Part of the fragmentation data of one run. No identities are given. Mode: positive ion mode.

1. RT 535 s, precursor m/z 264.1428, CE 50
+++ [>50%]: 132.0763, 133.0807
++ [10-50%]: 90.0550, 91.0578

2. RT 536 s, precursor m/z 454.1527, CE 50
+++ [>50%]: 363.3580, 152.7177, 256.9061, 203.5186, 194.5851, 291.5944, 221.8046

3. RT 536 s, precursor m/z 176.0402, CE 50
+++ [>50%]: 134.0183
++ [10-50%]: 176.0402, 86.9931, 117.0545, 112.8642

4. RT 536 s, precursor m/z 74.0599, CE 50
+++ [>50%]: 46.0651

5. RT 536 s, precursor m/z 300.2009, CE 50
+++ [>50%]: 73.1136, 58.7342, 110.7169, 111.2635, 218.9389, 56.0488, 100.8229, 92.5978, 52.3953, 117.8124

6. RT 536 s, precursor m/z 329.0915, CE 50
+++ [>50%]: 176.0401
++ [10-50%]: 134.0189, 171.9462, 86.9929, 93.8958, 206.7811

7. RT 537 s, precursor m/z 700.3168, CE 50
+++ [>50%]: 176.0415, 307.1115, 134.0194, 94.0629
++ [10-50%]: 604.6141, 505.2007, 159.1453

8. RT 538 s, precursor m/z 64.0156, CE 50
+++ [>50%]: 58.0634, 54.5964, 58.0512, 45.2463, 60.9852, 57.2438, 40.1894, 41.9495, 59.9598, 52.4982, 47.8568, 50.6165, 56.3351, 59.0312, 60.5053, 47.6944, 58.0587, 49.4435, 54.4249, 43.9529, 46.9750, 48.4382, 44.9457, 48.4849

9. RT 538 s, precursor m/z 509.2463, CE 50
+++ [>50%]: 247.1085
++ [10-50%]: 144.9933, 80.0247, 266.7555

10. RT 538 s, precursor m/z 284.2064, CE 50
+++ [>50%]: 97.8863, 132.0921, 136.1120, 89.8732

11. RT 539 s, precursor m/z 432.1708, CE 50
+++ [>50%]: 65.1985, 204.7127, 80.3684, 92.5841, 77.5643

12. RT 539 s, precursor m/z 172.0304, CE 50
+++ [>50%]: 40.9612
++ [10-50%]: 126.1011, 89.0467, 44.8572

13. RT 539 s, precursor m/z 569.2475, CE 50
+++ [>50%]: 176.0412
++ [10-50%]: 249.1740, 74.9041, 97.8968, 322.9102

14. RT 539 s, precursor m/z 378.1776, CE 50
+++ [>50%]: 247.1083, 93.9725, 197.0321, 218.0549, 66.0344, 95.0996

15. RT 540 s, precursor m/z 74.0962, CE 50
+++ [>50%]: 74.0963
++ [10-50%]: 46.0650

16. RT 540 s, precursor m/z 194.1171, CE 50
+++ [>50%]: 135.0439
++ [10-50%]: 194.1169, 107.0492, 58.0651

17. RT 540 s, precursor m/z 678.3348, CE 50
+++ [>50%]: 154.0590, 136.0482
++ [10-50%]: 285.1304, 412.3905, 147.1348, 137.1375, 633.5369, 341.7419

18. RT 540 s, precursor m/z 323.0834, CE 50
+++ [>50%]: 108.2051, 67.2569, 52.6369, 192.0153, 147.3970, 84.6692

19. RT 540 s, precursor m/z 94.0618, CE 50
+++ [>50%]: 47.0531
++ [10-50%]: 94.0652
+ [<10%]: 40.8566, 44.1220, 46.6067

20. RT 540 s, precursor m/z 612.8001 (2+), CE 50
+++ [>50%]: 136.0482, 756.5585, 761.7692, 154.0580, 557.6600, 442.5015

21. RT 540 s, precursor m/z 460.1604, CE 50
+++ [>50%]: 176.0406
++ [10-50%]: 134.0196, 70.9073, 295.2013, 94.9152, 176.0242

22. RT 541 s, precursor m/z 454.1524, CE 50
+++ [>50%]: 192.0136, 438.6051

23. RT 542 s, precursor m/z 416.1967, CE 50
+++ [>50%]: 136.0478, 154.0587
++ [10-50%]: 295.1246, 335.9989
+ [<10%]: 213.9217

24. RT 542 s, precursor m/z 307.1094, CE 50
+++ [>50%]: 176.0404
++ [10-50%]: 134.0184
+ [<10%]: 86.9930, 158.0298, 200.1571, 61.0141, 192.0504, 54.9805

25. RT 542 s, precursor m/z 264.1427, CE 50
+++ [>50%]: 132.0768, 90.0550, 133.0802
++ [10-50%]: 80.9673

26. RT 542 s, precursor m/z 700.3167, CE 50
+++ [>50%]: 176.0405
++ [10-50%]: 307.1101, 79.6112

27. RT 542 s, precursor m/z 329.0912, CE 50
+++ [>50%]: 176.0405
++ [10-50%]: 134.0190, 95.2233, 87.5723, 60.4393, 104.8045, 119.7262, 212.7013, 89.8694
+ [<10%]: 53.7365, 99.1569

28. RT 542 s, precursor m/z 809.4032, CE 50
+++ [>50%]: 154.0592, 498.3719, 234.7867, 264.9029, 136.0478

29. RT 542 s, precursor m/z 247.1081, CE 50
+++ [>50%]: 78.2213

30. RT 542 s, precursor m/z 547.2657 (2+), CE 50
+++ [>50%]: 136.0472, 154.0578, 142.2164, 585.1842, 226.9975, 330.0946, 217.6187

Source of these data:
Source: Homo sapiens (uninfected)
Instrument: Thermo Orbitrap Exploris 240
Treatment: vehicle (DMSO)
Material: red blood cells
Health: uninfected
Time: 12 h
Sample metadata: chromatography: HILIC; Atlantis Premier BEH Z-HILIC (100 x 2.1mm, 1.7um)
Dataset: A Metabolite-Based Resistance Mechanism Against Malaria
